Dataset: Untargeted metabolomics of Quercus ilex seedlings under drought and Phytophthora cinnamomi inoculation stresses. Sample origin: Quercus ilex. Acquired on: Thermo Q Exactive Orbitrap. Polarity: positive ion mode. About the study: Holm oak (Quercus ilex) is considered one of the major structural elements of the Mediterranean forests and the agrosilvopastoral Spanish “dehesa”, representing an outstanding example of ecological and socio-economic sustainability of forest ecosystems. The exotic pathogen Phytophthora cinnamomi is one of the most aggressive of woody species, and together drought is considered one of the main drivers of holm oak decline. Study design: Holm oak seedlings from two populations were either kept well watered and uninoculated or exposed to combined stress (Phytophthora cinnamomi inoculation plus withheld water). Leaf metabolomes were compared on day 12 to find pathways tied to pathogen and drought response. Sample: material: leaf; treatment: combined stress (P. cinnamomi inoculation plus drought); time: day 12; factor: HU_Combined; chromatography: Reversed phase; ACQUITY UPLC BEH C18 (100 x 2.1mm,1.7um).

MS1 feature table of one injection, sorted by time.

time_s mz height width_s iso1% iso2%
422 291.1198 2.3e6 5 16 -
422 129.0543 2.2e6 3 - -
423 473.2351 6.2e6 3 23 -
423 641.2557 3.0e6 3 31 -
423 231.1351 6.8e6 3 13 -
423 399.2710 2.9e6 8 25 -
423 523.2140 1.6e6 3 31 -
424 237.1457 1.1e7 3 12 -
424 215.1638 7.0e6 3 13 -
424 249.1456 3.7e6 4 15 -
424 466.2639 3.5e6 4 20 -
424 631.2010 3.3e6 3 35 -
424 653.1829 2.4e6 3 32 -
424 497.2369 2.1e6 6 27 -
424 137.1322 1.7e6 4 - -
424 471.2193 1.0e7 4 22 -
424 150.0152 1.5e6 32 - -
424 385.2918 1.3e7 3 21 3
424 363.3098 3.1e6 3 22 -
425 130.9873 2.0e6 33 - -
425 543.2404 1.8e6 4 29 -
425 617.1255 1.5e6 3 32 -
426 401.2866 6.8e6 4 23 -
426 393.1876 3.9e6 3 21 -
426 221.1532 3.9e6 3 15 -
426 209.1144 6.4e6 3 10 -
426 158.0121 5.9e6 26 5 -
426 187.0573 4.1e6 32 - -
426 203.0522 3.4e6 32 - -
426 187.1325 2.5e6 3 10 -
426 165.0604 1.7e6 26 - -
426 243.1351 1.6e6 3 17 -
426 279.1563 1.4e6 3 - -
427 201.1093 3.3e6 32 10 -
427 200.9831 1.4e6 26 - -
427 493.2034 3.5e6 2 26 -
427 191.1037 1.8e6 2 - -
427 259.0959 1.5e6 3 - -
427 214.0892 1.9e6 505 - -
429 133.0491 1.2e7 2 5 -
429 649.2817 3.7e6 3 40 -
429 301.1640 1.5e6 3 - -
429 252.0882 1.4e6 5 - -
429 127.0387 1.3e7 3 8 -
429 85.0282 1.0e7 3 5 -
429 97.0282 9.6e6 3 6 -
429 619.2712 9.0e6 3 36 9
429 163.0597 8.5e6 3 6 6
429 115.0387 7.7e6 2 5 -
429 241.0701 7.2e6 3 14 -
429 312.1283 5.1e6 3 16 -
429 195.0860 3.6e6 3 - -
429 344.1545 3.6e6 3 16 -
429 621.2225 3.5e6 3 25 -
429 109.0282 3.4e6 3 - -
429 457.1544 3.4e6 3 23 -
429 277.0913 3.3e6 3 - -
429 223.0596 3.3e6 3 - -
429 327.1280 2.9e6 3 - -
429 445.2059 1.8e6 3 25 -
429 391.1227 1.6e6 3 - -
429 492.2421 1.5e6 3 - -
429 265.0913 1.2e7 3 12 -
429 713.2946 7.2e6 3 73 -
429 111.0438 6.2e6 3 7 -
429 614.3158 6.1e6 3 27 7
429 427.1439 6.0e6 3 17 -
429 433.2060 4.4e6 3 21 -
429 313.1639 3.7e6 3 21 -
429 597.2892 3.3e6 3 35 -
429 211.0596 2.8e6 3 11 -
429 510.2535 2.7e6 3 23 -
429 229.0702 2.5e6 3 16 -
429 247.0807 2.3e6 3 - -
429 463.2162 2.3e6 3 21 -
429 883.2906 2.2e6 2 36 -
429 524.2692 1.7e6 3 33 -
429 459.1706 1.6e6 3 - -
429 721.2383 1.6e6 2 27 -
430 508.2742 8.5e6 3 28 5
430 183.1376 7.1e6 4 - -
430 415.1953 3.6e6 3 22 -
430 397.1848 2.6e6 3 20 -
430 944.3992 2.1e6 3 93 -
430 105.2667 1.4e6 3 - -
430 251.5870 8.6e6 5 - -
430 516.1277 8.1e6 5 26 7
430 501.1722 5.5e6 5 22 -
430 291.0382 4.3e6 5 10 -
430 129.0543 3.7e6 9 - -
430 561.1929 2.3e6 4 25 -
430 260.0717 2.2e6 6 23 -
430 474.2019 1.8e6 4 70 -
430 105.2645 1.7e6 3 - -
430 491.1756 1.7e6 4 - -
430 325.2731 5.5e6 3 23 -
430 307.2626 3.6e6 3 21 -
430 345.2992 2.3e6 3 22 -
430 289.2520 2.2e6 3 19 -
430 845.4851 1.6e6 3 45 -
